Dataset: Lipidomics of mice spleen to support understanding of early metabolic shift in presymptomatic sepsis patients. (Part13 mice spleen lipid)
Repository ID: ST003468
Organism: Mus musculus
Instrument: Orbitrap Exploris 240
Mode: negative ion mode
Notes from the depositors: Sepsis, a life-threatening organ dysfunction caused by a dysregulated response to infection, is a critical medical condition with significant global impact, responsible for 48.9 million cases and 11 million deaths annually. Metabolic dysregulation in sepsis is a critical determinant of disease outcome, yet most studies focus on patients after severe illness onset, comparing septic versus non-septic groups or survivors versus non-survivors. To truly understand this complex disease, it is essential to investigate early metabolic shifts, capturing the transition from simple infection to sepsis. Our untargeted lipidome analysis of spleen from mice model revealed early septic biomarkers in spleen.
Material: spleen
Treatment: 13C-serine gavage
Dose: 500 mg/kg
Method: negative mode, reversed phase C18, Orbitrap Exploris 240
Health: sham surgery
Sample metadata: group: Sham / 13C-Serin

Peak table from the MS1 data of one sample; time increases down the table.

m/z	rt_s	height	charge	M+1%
938.090	296	3.2e5	1	69
806.134	296	2.7e5	1	66
930.062	296	2.0e5	1	56
699.095	296	1.7e5	1	58
912.017	296	1.4e5	1	79
787.147	296	1.2e5	1	61
845.532	296	3.9e5	1	50
225.897	296	2.0e5	-	-
239.949	296	1.8e5	-	-
974.021	296	1.7e5	1	83
937.015	296	1.6e5	1	85
799.139	296	1.3e5	1	72
870.008	296	1.3e5	-	-
949.120	296	1.1e5	1	70
365.884	296	1.1e5	-	-
231.932	296	1.1e5	-	-
948.118	296	1.0e5	-	-
818.066	297	1.0e5	1	83
808.036	297	9.9e4	1	65
820.063	298	1.2e5	1	42
566.443	302	1.3e5	1	42
803.105	307	1.3e5	1	69
821.533	308	7.3e5	1	58
588.467	308	1.6e5	1	39
788.073	308	1.4e5	1	54
953.122	308	1.4e5	1	81
444.106	308	9.8e4	-	-
769.147	308	1.8e5	1	55
502.138	308	1.7e5	-	-
755.009	308	1.7e5	-	-
745.111	308	1.3e5	1	67
504.135	308	1.2e5	-	-
686.060	308	1.0e5	-	-
708.021	309	8.4e5	1	43
667.135	309	6.8e5	1	58
563.130	309	4.2e5	1	46
693.997	309	3.8e5	1	40
738.135	309	2.6e5	1	69
756.006	309	2.2e5	1	65
709.181	309	1.9e5	1	58
712.059	309	1.8e5	1	61
745.502	309	1.6e5	1	40
774.065	309	1.6e5	1	46
720.079	309	1.5e5	1	55
662.083	309	1.4e5	-	-
461.116	309	1.3e5	-	-
623.168	309	1.2e5	1	42
728.107	310	4.8e5	1	61
718.046	310	4.2e5	1	41
764.037	310	4.0e5	1	51
702.030	310	1.7e5	1	43
727.034	310	1.3e5	1	66
663.084	310	1.1e5	1	61
789.144	310	6.0e5	1	68
671.099	310	2.9e5	1	54
754.008	310	2.4e5	-	-
697.992	310	2.3e5	1	42
881.519	310	1.8e5	1	55
579.161	310	1.1e5	1	36
223.840	310	1.1e5	-	-
242.898	310	1.1e5	-	-
409.311	311	4.9e5	1	32
916.007	311	2.0e5	1	51
905.113	311	1.7e5	1	73
914.009	311	1.4e5	1	66
769.502	312	2.0e5	1	49
840.009	315	3.8e5	1	51
838.011	315	2.8e5	1	71
755.114	315	2.2e5	1	57
829.115	315	2.0e5	1	76
829.979	315	1.4e5	1	79
776.037	315	9.8e4	-	-
848.039	316	1.2e5	-	-
207.837	316	4.6e5	-	-
891.009	316	1.9e5	1	77
299.866	316	9.9e4	-	-
203.087	317	5.5e5	-	-
203.074	317	2.4e5	-	-
902.114	317	1.3e5	-	-
632.493	317	1.2e5	-	-
824.543	317	1.1e5	-	-
489.829	317	9.9e4	-	-
789.144	318	7.2e5	-	-
790.145	318	6.1e5	1	61
833.034	318	4.8e5	1	68
831.112	318	4.0e5	-	-
876.038	318	3.8e5	1	61
815.141	318	3.4e5	1	64
928.015	318	2.2e5	1	83
901.038	318	2.0e5	1	56
866.007	318	2.0e5	1	67
837.030	318	1.9e5	-	-
938.043	318	1.7e5	1	64
904.116	318	1.4e5	-	-
201.071	318	1.3e5	-	-
932.009	318	1.2e5	-	-
828.154	318	1.2e5	-	-
803.122	318	3.9e5	1	63
653.089	318	1.9e5	-	-
835.110	318	1.4e5	-	-
706.821	318	1.2e5	-	-
896.081	318	1.1e5	-	-
729.178	318	1.1e5	-	-
227.495	318	1.0e5	-	-
802.121	319	4.4e5	-	-
745.550	319	2.9e5	-	-
654.088	319	1.4e5	1	59
903.115	319	1.4e5	-	-
901.475	320	1.9e5	1	40
492.109	320	1.6e5	-	-
870.433	320	1.3e5	-	-
256.955	320	4.3e5	-	-
839.505	320	2.8e5	1	50
969.463	320	1.4e5	-	-
746.553	321	1.2e5	-	-
806.497	322	6.4e5	1	60
809.507	322	1.4e5	1	37
257.819	322	2.3e5	-	-
848.545	322	1.2e5	-	-
898.559	324	3.3e5	1	57
884.053	324	1.1e5	-	-
1008.149	325	4.0e5	-	-
1007.148	325	3.8e5	-	-
956.151	325	2.7e5	1	94
842.127	325	2.6e5	1	59
929.132	325	2.5e5	1	85
785.180	325	2.1e5	1	66
1018.020	325	1.7e5	1	87
812.042	325	7.4e5	1	64
1009.138	325	4.2e5	1	62
803.105	325	3.2e5	1	74
1030.047	325	3.1e5	1	64
1028.049	325	2.8e5	1	80
1020.018	325	2.1e5	1	84
818.030	325	1.6e5	1	48
872.052	325	1.5e5	1	64
846.154	325	1.0e5	1	61
1438.301	325	1.0e5	1	122
1038.078	325	9.8e4	1	80
845.077	326	1.9e5	1	60
820.072	326	1.5e5	1	74
835.047	326	1.1e5	-	-
837.045	326	1.0e5	1	54
810.035	326	1.0e5	-	-
987.475	331	1.4e5	1	54
895.085	331	1.0e5	-	-
832.513	332	2.8e5	1	63
798.530	332	2.3e5	1	44
789.144	332	2.1e5	1	66
925.506	332	2.1e5	1	50
779.115	333	7.1e5	1	72
806.135	333	6.2e5	1	72
928.016	333	1.6e5	1	64
892.084	333	1.6e5	1	85
833.035	333	1.5e5	1	53
831.112	333	1.2e5	-	-
902.113	333	1.0e5	1	82
888.061	333	7.7e5	1	78
876.038	333	1.7e5	1	71
901.037	333	1.5e5	1	74
815.139	333	1.3e5	1	71
891.008	333	1.1e5	1	68
1028.049	339	5.0e5	1	99
1020.018	339	2.5e5	1	72
1018.020	339	2.0e5	1	87
1030.047	340	5.9e5	1	66
1009.127	340	5.2e5	1	85
956.153	340	2.2e5	1	96
1038.078	340	2.1e5	1	82
893.155	341	7.9e5	1	89
221.842	341	4.8e5	-	-
1007.148	341	3.4e5	1	93
931.130	341	1.6e5	1	65
951.521	341	1.4e5	-	-
929.132	341	1.4e5	1	85
874.560	341	5.0e5	1	55
255.822	342	2.3e5	-	-
1013.491	342	1.0e5	1	44
833.518	343	2.7e5	1	48
346.018	343	1.0e5	-	-
210.950	343	5.2e5	-	-
494.106	343	1.4e5	-	-
791.143	343	1.1e5	1	45
782.497	344	7.8e5	1	55
743.139	344	4.2e5	1	75
857.131	344	3.2e5	1	67
493.242	344	2.6e5	-	-
810.507	344	2.1e5	1	53
797.533	344	2.1e5	-	-
859.112	344	1.9e5	1	83
760.491	344	1.7e5	1	45
870.001	344	1.7e5	1	60
785.507	344	1.5e5	1	38
821.533	344	1.3e5	1	49
779.115	344	1.2e5	1	70
824.544	345	6.2e5	1	51
829.115	345	5.6e5	1	74
848.040	345	3.7e5	1	69
215.868	345	3.0e5	-	-
878.032	345	2.3e5	1	68
